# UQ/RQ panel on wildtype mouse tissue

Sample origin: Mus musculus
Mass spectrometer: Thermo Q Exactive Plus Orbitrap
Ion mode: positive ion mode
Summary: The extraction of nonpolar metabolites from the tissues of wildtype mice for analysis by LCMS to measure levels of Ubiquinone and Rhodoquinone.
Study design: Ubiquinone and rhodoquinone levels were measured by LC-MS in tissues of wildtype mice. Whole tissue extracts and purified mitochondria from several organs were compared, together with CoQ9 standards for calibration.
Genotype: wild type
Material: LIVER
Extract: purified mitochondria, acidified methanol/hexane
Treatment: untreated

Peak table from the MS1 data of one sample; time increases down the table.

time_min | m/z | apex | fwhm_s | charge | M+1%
5.89 | 760.484 | 2.0e4 | 38 | - | -
5.90 | 914.739 | 4.0e4 | 15 | - | -
5.90 | 939.730 | 3.1e4 | 10 | - | -
5.90 | 861.685 | 2.4e4 | 4 | - | -
5.90 | 881.648 | 2.2e4 | 14 | - | -
5.90 | 882.788 | 2.0e4 | 6 | - | -
5.90 | 771.626 | 1.8e4 | 3 | 1 | 68
5.90 | 649.427 | 1.6e4 | 7 | - | -
5.90 | 888.748 | 1.5e4 | 9 | - | -
5.90 | 619.423 | 1.5e4 | 18 | - | -
5.91 | 839.647 | 5.4e4 | 6 | - | -
5.91 | 929.707 | 4.5e4 | 6 | 1 | 56
5.91 | 610.617 | 4.2e4 | 6 | - | -
5.91 | 862.681 | 2.9e4 | 4 | - | -
5.91 | 887.728 | 2.3e4 | 3 | - | -
5.92 | 907.667 | 4.7e4 | 26 | - | -
5.92 | 823.683 | 4.7e4 | 6 | 1 | 62
5.92 | 792.590 | 2.7e4 | 26 | - | -
5.92 | 936.683 | 2.0e4 | 8 | - | -
5.92 | 848.788 | 1.7e4 | 26 | - | -
5.93 | 776.579 | 1.6e4 | 24 | - | -
5.93 | 814.644 | 1.5e4 | 19 | - | -
5.93 | 763.513 | 1.5e4 | 5 | - | -
5.94 | 909.678 | 4.5e4 | 7 | - | -
5.94 | 840.660 | 3.3e4 | 6 | 1 | 58
5.94 | 959.685 | 2.5e4 | 10 | - | -
5.94 | 916.694 | 2.3e4 | 6 | - | -
5.94 | 638.650 | 2.2e4 | 15 | - | -
5.94 | 727.463 | 1.8e4 | 48 | - | -
5.94 | 820.743 | 1.8e4 | 7 | - | -
5.94 | 813.628 | 1.7e4 | 6 | - | -
5.94 | 762.528 | 1.6e4 | 5 | - | -
5.94 | 791.556 | 1.5e4 | 11 | - | -
5.95 | 642.497 | 2.5e4 | 14 | - | -
5.95 | 853.748 | 2.0e4 | 18 | - | -
5.95 | 748.543 | 1.5e4 | 9 | - | -
5.96 | 887.571 | 5.7e4 | 7 | 1 | 56
5.96 | 934.658 | 3.2e4 | 9 | - | -
5.96 | 900.807 | 2.5e4 | 4 | - | -
5.96 | 726.463 | 2.2e4 | 6 | - | -
5.96 | 961.675 | 2.1e4 | 6 | - | -
5.96 | 792.724 | 1.9e4 | 5 | 1 | 46
5.96 | 879.768 | 1.9e4 | 16 | - | -
5.96 | 797.668 | 1.5e4 | 7 | - | -
5.97 | 933.675 | 5.2e4 | 15 | - | -
5.97 | 935.673 | 3.3e4 | 4 | - | -
5.99 | 961.693 | 1.7e4 | 5 | - | -
6.00 | 885.686 | 2.3e4 | 10 | - | -
6.01 | 884.673 | 2.0e4 | 9 | - | -
6.02 | 916.668 | 1.7e4 | 6 | - | -
6.02 | 787.631 | 1.5e4 | 8 | - | -
6.03 | 955.727 | 3.6e4 | 4 | 1 | 44
6.03 | 939.735 | 3.2e4 | 17 | 1 | 77
6.03 | 934.819 | 2.6e4 | 2 | - | -
6.03 | 930.711 | 2.4e4 | 4 | - | -
6.03 | 726.456 | 2.1e4 | 36 | - | -
6.06 | 752.639 | 4.0e4 | 5 | 1 | 59
6.06 | 890.808 | 1.9e4 | 6 | - | -
6.06 | 645.510 | 1.8e4 | 17 | - | -
6.07 | 926.802 | 2.2e4 | 7 | - | -
6.08 | 764.522 | 3.2e4 | 25 | - | -
6.08 | 938.720 | 2.0e4 | 7 | - | -
6.08 | 727.465 | 1.9e4 | 6 | - | -
6.08 | 677.483 | 1.6e4 | 7 | - | -
6.08 | 967.707 | 1.6e4 | 4 | - | -
6.09 | 771.643 | 4.6e4 | 9 | 1 | 60
6.09 | 714.601 | 2.8e4 | 9 | - | -
6.09 | 796.527 | 2.1e4 | 8 | - | -
6.09 | 661.497 | 2.1e4 | 25 | - | -
6.09 | 835.572 | 2.0e4 | 6 | - | -
6.09 | 819.593 | 1.7e4 | 39 | - | -
6.10 | 995.737 | 2.3e4 | 7 | - | -
6.10 | 665.585 | 2.0e4 | 16 | - | -
6.10 | 888.775 | 1.9e4 | 9 | - | -
6.11 | 975.819 | 3.4e4 | 14 | - | -
6.11 | 974.818 | 3.3e4 | 14 | - | -
6.11 | 604.620 | 1.9e4 | 7 | - | -
6.12 | 979.767 | 2.1e4 | 5 | 1 | 69
6.12 | 746.553 | 1.6e4 | 11 | - | -
6.13 | 979.780 | 2.0e4 | 9 | 1 | 72
6.13 | 791.543 | 1.8e4 | 11 | - | -
6.13 | 684.568 | 1.8e4 | 10 | - | -
6.14 | 858.774 | 3.2e4 | 6 | - | -
6.14 | 727.455 | 1.8e4 | 12 | - | -
6.14 | 863.722 | 1.7e4 | 2 | - | -
6.15 | 884.780 | 2.1e4 | 4 | - | -
6.15 | 936.710 | 2.0e4 | 12 | - | -
6.15 | 744.565 | 1.7e4 | 6 | - | -
6.16 | 959.681 | 3.7e4 | 20 | - | -
6.16 | 642.606 | 2.8e4 | 23 | - | -
6.17 | 764.518 | 2.3e4 | 18 | - | -
6.18 | 612.557 | 4.6e4 | 6 | - | -
6.18 | 642.509 | 2.3e4 | 17 | - | -
6.18 | 742.623 | 1.7e4 | 7 | - | -
6.19 | 960.680 | 2.9e4 | 19 | 1 | 80
6.19 | 626.581 | 2.8e4 | 17 | 1 | 46
6.19 | 889.701 | 2.2e4 | 5 | - | -
6.19 | 751.526 | 2.0e4 | 22 | - | -
6.19 | 765.529 | 1.9e4 | 31 | - | -
6.19 | 608.566 | 1.7e4 | 6 | - | -
6.20 | 739.513 | 2.1e4 | 6 | - | -
6.20 | 623.505 | 1.9e4 | 13 | - | -
6.21 | 655.614 | 2.1e4 | 14 | - | -
6.22 | 731.490 | 1.9e4 | 23 | - | -
6.22 | 609.599 | 1.5e4 | 8 | - | -
6.23 | 979.767 | 2.5e4 | 6 | - | -
6.23 | 692.615 | 2.3e4 | 19 | 1 | 40
6.23 | 976.831 | 2.3e4 | 17 | - | -
6.23 | 980.793 | 2.0e4 | 3 | - | -
6.23 | 693.470 | 1.5e4 | 24 | - | -
6.24 | 884.683 | 2.0e4 | 7 | - | -
6.24 | 713.442 | 1.8e4 | 42 | - | -
6.24 | 973.748 | 1.6e4 | 3 | - | -
6.24 | 662.610 | 1.5e4 | 42 | - | -
6.24 | 726.459 | 1.5e4 | 7 | - | -
6.25 | 644.491 | 3.7e4 | 4 | - | -
6.25 | 667.608 | 2.9e4 | 16 | - | -
6.25 | 732.548 | 2.3e4 | 11 | - | -
6.25 | 655.606 | 1.9e4 | 10 | 1 | 65
6.26 | 934.693 | 2.9e4 | 12 | - | -
6.26 | 649.534 | 2.4e4 | 6 | - | -
6.27 | 611.577 | 4.9e4 | 5 | - | -
6.27 | 649.521 | 2.4e4 | 6 | 1 | 44
6.28 | 750.653 | 2.5e4 | 7 | 1 | 46
6.28 | 680.610 | 1.5e4 | 17 | - | -
6.28 | 699.413 | 1.5e4 | 20 | - | -
6.29 | 628.500 | 4.7e4 | 283 | - | -
6.29 | 654.609 | 4.5e4 | 41 | - | -
6.29 | 621.442 | 3.7e4 | 62 | - | -
6.29 | 883.672 | 3.4e4 | 22 | - | -
6.29 | 605.416 | 2.0e4 | 21 | - | -
6.29 | 673.524 | 1.8e4 | 23 | - | -
6.29 | 835.586 | 1.7e4 | 7 | - | -
6.29 | 746.560 | 1.7e4 | 48 | - | -
6.29 | 631.544 | 1.6e4 | 4 | - | -
6.30 | 941.710 | 3.4e4 | 12 | - | -
6.30 | 926.814 | 2.9e4 | 9 | - | -
6.31 | 611.588 | 5.1e4 | 40 | - | -
6.31 | 688.525 | 3.5e4 | 256 | - | -
6.31 | 608.603 | 3.1e4 | 13 | - | -
6.31 | 686.532 | 2.1e4 | 4 | - | -
6.31 | 637.599 | 2.0e4 | 33 | - | -
6.31 | 620.603 | 1.7e4 | 16 | - | -
6.32 | 773.434 | 3.1e4 | 17 | - | -
6.32 | 609.603 | 2.4e4 | 30 | - | -
6.32 | 713.436 | 2.1e4 | 4 | - | -
6.32 | 858.670 | 1.7e4 | 23 | - | -
6.32 | 619.424 | 1.7e4 | 7 | - | -
6.32 | 889.680 | 1.5e4 | 9 | - | -
6.32 | 674.508 | 1.5e4 | 23 | - | -
6.32 | 656.521 | 1.5e4 | 58 | - | -
6.33 | 915.725 | 4.6e4 | 4 | - | -
6.33 | 937.702 | 4.3e4 | 4 | - | -
6.33 | 931.710 | 4.1e4 | 2 | - | -
6.33 | 625.399 | 3.5e4 | 27 | 1 | 28
6.33 | 910.691 | 3.4e4 | 15 | - | -
6.33 | 658.510 | 2.8e4 | 183 | - | -
6.33 | 932.702 | 2.7e4 | 7 | - | -
6.33 | 908.680 | 2.5e4 | 30 | - | -
6.33 | 617.470 | 2.0e4 | 43 | - | -
6.33 | 760.594 | 1.8e4 | 15 | - | -
6.33 | 863.618 | 1.8e4 | 7 | - | -
6.33 | 705.511 | 1.5e4 | 70 | - | -
6.34 | 788.627 | 1.7e4 | 15 | - | -
6.35 | 871.722 | 3.7e4 | 10 | - | -
6.35 | 884.673 | 2.4e4 | 7 | - | -
6.35 | 734.748 | 2.2e4 | 4 | - | -
6.35 | 910.789 | 2.2e4 | 4 | - | -
6.35 | 787.594 | 1.6e4 | 21 | - | -
6.36 | 604.608 | 4.7e4 | 33 | 1 | 42
6.36 | 937.690 | 4.5e4 | 2 | - | -
6.36 | 601.514 | 3.3e4 | 8 | - | -
6.36 | 614.488 | 3.1e4 | 287 | - | -
6.36 | 854.735 | 2.8e4 | 9 | - | -
6.36 | 962.694 | 2.8e4 | 23 | 1 | 73
6.36 | 608.617 | 2.8e4 | 7 | - | -
6.36 | 649.434 | 2.4e4 | 14 | - | -
6.36 | 767.526 | 2.1e4 | 11 | - | -
6.36 | 792.579 | 1.8e4 | 21 | - | -
6.37 | 682.631 | 4.0e4 | 12 | - | -
6.37 | 723.509 | 2.7e4 | 124 | - | -
6.37 | 764.527 | 2.3e4 | 15 | - | -
6.37 | 686.544 | 2.3e4 | 77 | - | -
6.37 | 650.431 | 2.0e4 | 6 | - | -
6.37 | 751.538 | 1.6e4 | 7 | - | -
6.38 | 880.766 | 3.7e4 | 5 | - | -
6.38 | 876.811 | 2.0e4 | 13 | - | -
6.38 | 902.813 | 1.6e4 | 8 | - | -
6.39 | 892.688 | 2.7e4 | 3 | - | -
6.39 | 667.625 | 2.5e4 | 6 | - | -
6.39 | 855.758 | 2.4e4 | 7 | - | -
6.39 | 650.438 | 1.8e4 | 10 | - | -
6.40 | 669.434 | 2.9e4 | 10 | - | -
6.40 | 884.668 | 2.7e4 | 3 | - | -
6.40 | 645.512 | 2.2e4 | 7 | - | -
6.40 | 631.545 | 2.1e4 | 10 | - | -
6.40 | 886.711 | 1.8e4 | 10 | - | -
6.40 | 634.623 | 1.7e4 | 34 | 1 | 45
6.41 | 713.445 | 1.9e4 | 22 | - | -
6.42 | 642.499 | 2.5e4 | 22 | - | -
